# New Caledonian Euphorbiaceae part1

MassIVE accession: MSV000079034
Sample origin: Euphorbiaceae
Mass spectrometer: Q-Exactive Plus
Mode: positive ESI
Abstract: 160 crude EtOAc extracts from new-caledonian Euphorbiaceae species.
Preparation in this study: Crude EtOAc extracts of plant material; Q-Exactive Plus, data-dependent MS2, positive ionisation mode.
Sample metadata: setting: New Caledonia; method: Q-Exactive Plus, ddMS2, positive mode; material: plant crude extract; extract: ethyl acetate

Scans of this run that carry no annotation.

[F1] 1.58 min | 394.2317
mzs = { 394.231, 377.203, 376.222, 267.186, 266.184, 264.120 };
intensities = { 100, 1, 1, 2, 28, 1 };

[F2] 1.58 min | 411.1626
mzs = { 411.159, 267.106, 249.110, 110.870, 73.062, 64.037, 64.034 };
intensities = { 100, 3, 3, 1, 1, 18, 7 };

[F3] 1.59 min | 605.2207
mzs = { 605.220, 444.172, 443.168, 442.158, 428.143, 427.137, 411.141, 185.043 };
intensities = { 100, 5, 87, 14, 5, 28, 12, 5 };

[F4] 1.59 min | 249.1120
mzs = { 249.112, 231.101, 204.078, 199.075, 189.091, 188.924, 187.075, 171.080, 161.096, 159.080, 157.065, 131.086, 129.070, 64.986 };
intensities = { 100, 23, 31, 10, 28, 11, 51, 19, 18, 73, 16, 30, 17, 11 };

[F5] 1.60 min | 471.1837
mzs = { 471.184, 441.173, 440.164, 309.131, 277.104, 259.079, 235.091, 234.086, 219.063, 203.052, 201.037, 185.042, 113.021, 112.013 };
intensities = { 91, 19, 5, 5, 11, 21, 13, 100, 5, 8, 5, 14, 11, 4 };

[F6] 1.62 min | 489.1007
mzs = { 489.100, 415.059, 389.045, 371.035, 347.034, 338.093, 337.089, 329.023, 328.051, 327.047, 203.053, 185.042, 176.003, 175.000 };
intensities = { 100, 1, 1, 3, 3, 1, 6, 1, 2, 7, 1, 9, 1, 11 };

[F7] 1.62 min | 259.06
mzs = { 259.060, 241.049, 232.068, 231.065, 213.054, 185.060, 150.027, 149.023, 121.029 };
intensities = { 10, 8, 8, 89, 14, 5, 6, 100, 2 };

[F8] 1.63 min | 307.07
mzs = { 260.064, 242.053, 233.071, 232.069, 231.065, 168.037, 167.034, 155.023, 154.022, 153.018, 150.027, 149.023, 124.048, 123.044 };
intensities = { 38, 14, 21, 100, 22, 17, 16, 12, 65, 74, 71, 66, 43, 54 };

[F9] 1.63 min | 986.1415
mzs = { 662.037, 626.015, 616.029, 598.018, 512.000, 510.996, 492.984, 455.005, 417.998, 395.006, 393.998, 376.995, 358.984, 357.976 };
intensities = { 7, 7, 14, 13, 15, 100, 22, 14, 8, 13, 15, 15, 26, 17 };

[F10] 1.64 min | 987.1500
mzs = { 616.029, 598.022, 512.000, 510.997, 492.985, 455.007, 419.006, 395.006, 393.999, 376.995, 358.985, 357.977, 340.974, 330.990 };
intensities = { 13, 13, 41, 100, 19, 31, 15, 25, 15, 27, 53, 19, 18, 16 };

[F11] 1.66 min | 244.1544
mzs = { 227.175, 149.023, 132.102, 116.046, 115.095, 114.092, 114.066, 113.060, 86.069, 85.065 };
intensities = { 3, 3, 18, 3, 5, 100, 2, 46, 3, 72 };

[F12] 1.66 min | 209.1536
mzs = { 209.154, 191.143, 163.148, 153.091, 151.112, 149.132, 149.096, 125.096, 121.101, 107.086, 99.081, 97.102, 95.086, 83.050 };
intensities = { 53, 33, 23, 25, 52, 23, 75, 100, 28, 39, 17, 19, 20, 18 };

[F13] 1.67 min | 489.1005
mzs = { 489.100, 449.060, 412.223, 350.367, 337.090, 327.046, 301.700, 299.173, 252.793, 185.042, 175.000 };
intensities = { 100, 2, 2, 2, 4, 3, 2, 2, 2, 8, 8 };

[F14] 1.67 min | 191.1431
mzs = { 191.143, 173.132, 163.148, 149.132, 149.096, 147.117, 135.080, 133.101, 131.086, 121.101, 121.065, 107.086, 95.086, 69.070 };
intensities = { 100, 27, 12, 12, 77, 15, 16, 13, 14, 28, 13, 37, 18, 12 };

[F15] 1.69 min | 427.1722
mzs = { 403.242, 384.968, 134.059, 97.028, 86.965, 85.029, 70.065 };
intensities = { 82, 73, 100, 75, 65, 79, 63 };

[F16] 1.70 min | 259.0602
mzs = { 259.060, 241.050, 232.069, 231.065, 213.054, 185.060, 150.027, 149.023, 121.029 };
intensities = { 11, 9, 10, 90, 13, 6, 6, 100, 2 };

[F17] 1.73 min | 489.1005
mzs = { 489.101, 327.044, 256.764, 145.030, 116.081, 101.891 };
intensities = { 100, 5, 3, 4, 4, 3 };

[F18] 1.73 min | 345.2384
mzs = { 328.231, 327.227, 245.186, 229.162, 228.159, 227.175, 214.144, 132.102, 115.095, 115.076, 114.092, 96.081, 69.070, 55.055 };
intensities = { 4, 23, 13, 5, 60, 9, 3, 16, 4, 4, 100, 5, 3, 3 };

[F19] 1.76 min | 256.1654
mzs = { 256.165, 238.155, 196.956, 188.103, 178.945, 171.096, 170.092, 150.951, 146.081, 134.956, 128.082, 110.072, 69.070, 63.967 };
intensities = { 23, 5, 4, 40, 5, 5, 100, 8, 4, 9, 11, 5, 17, 5 };

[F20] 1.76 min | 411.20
mzs = { 411.199, 351.187, 318.296, 249.147, 203.143, 164.125, 126.075, 106.860, 95.086, 79.920 };
intensities = { 100, 1, 1, 1, 8, 1, 1, 1, 1, 1 };

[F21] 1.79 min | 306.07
mzs = { 260.064, 259.060, 241.050, 232.069, 231.065, 195.029, 167.034, 161.023, 154.022, 153.018, 150.027, 149.023, 124.048, 123.044 };
intensities = { 10, 28, 10, 23, 85, 13, 21, 10, 14, 100, 14, 94, 9, 69 };

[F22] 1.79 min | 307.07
mzs = { 260.063, 242.053, 233.071, 232.069, 231.065, 168.037, 167.034, 155.023, 154.022, 153.018, 150.027, 149.023, 124.048, 123.044 };
intensities = { 39, 14, 20, 100, 23, 17, 15, 12, 65, 78, 68, 72, 46, 58 };

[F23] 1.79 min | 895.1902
mzs = { 613.084, 595.074, 460.094, 459.090, 327.048, 175.000, 155.032 };
intensities = { 3, 8, 12, 100, 13, 2, 2 };

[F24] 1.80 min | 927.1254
mzs = { 627.023, 616.029, 599.026, 511.999, 510.996, 493.989, 492.986, 395.006, 376.996, 358.985, 357.977, 340.974, 330.990, 269.045 };
intensities = { 26, 9, 13, 30, 100, 9, 27, 17, 40, 60, 11, 18, 17, 9 };

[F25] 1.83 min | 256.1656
mzs = { 256.166, 189.107, 188.103, 171.096, 170.092, 128.082, 110.072, 69.071 };
intensities = { 17, 3, 60, 5, 100, 15, 5, 20 };

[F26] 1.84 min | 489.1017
mzs = { 489.100, 393.998, 363.040, 357.978, 341.981, 314.887, 278.960, 196.960, 185.042, 178.166, 153.019, 97.029 };
intensities = { 100, 3, 3, 16, 2, 3, 3, 2, 5, 2, 2, 3 };

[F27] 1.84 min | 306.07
mzs = { 260.064, 259.060, 241.050, 232.069, 231.065, 195.029, 167.034, 161.023, 154.022, 153.018, 150.027, 149.024, 124.048, 123.044 };
intensities = { 6, 17, 6, 16, 54, 10, 19, 6, 15, 100, 10, 64, 6, 40 };

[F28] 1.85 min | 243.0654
mzs = { 243.065, 216.074, 215.071, 197.060, 169.065, 150.027, 149.024, 121.029 };
intensities = { 10, 11, 100, 3, 2, 6, 91, 2 };

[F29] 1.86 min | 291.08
mzs = { 245.070, 244.068, 217.076, 216.074, 215.070, 168.037, 155.023, 154.021, 153.018, 151.028, 150.027, 149.023, 108.053, 107.049 };
intensities = { 10, 35, 23, 100, 25, 9, 15, 57, 65, 12, 66, 58, 39, 55 };

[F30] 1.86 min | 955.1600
mzs = { 585.042, 584.041, 505.042, 496.004, 495.001, 487.032, 476.990, 439.011, 403.011, 402.003, 379.010, 361.000, 359.993, 342.990 };
intensities = { 9, 13, 9, 42, 100, 10, 8, 28, 12, 9, 21, 24, 9, 45 };
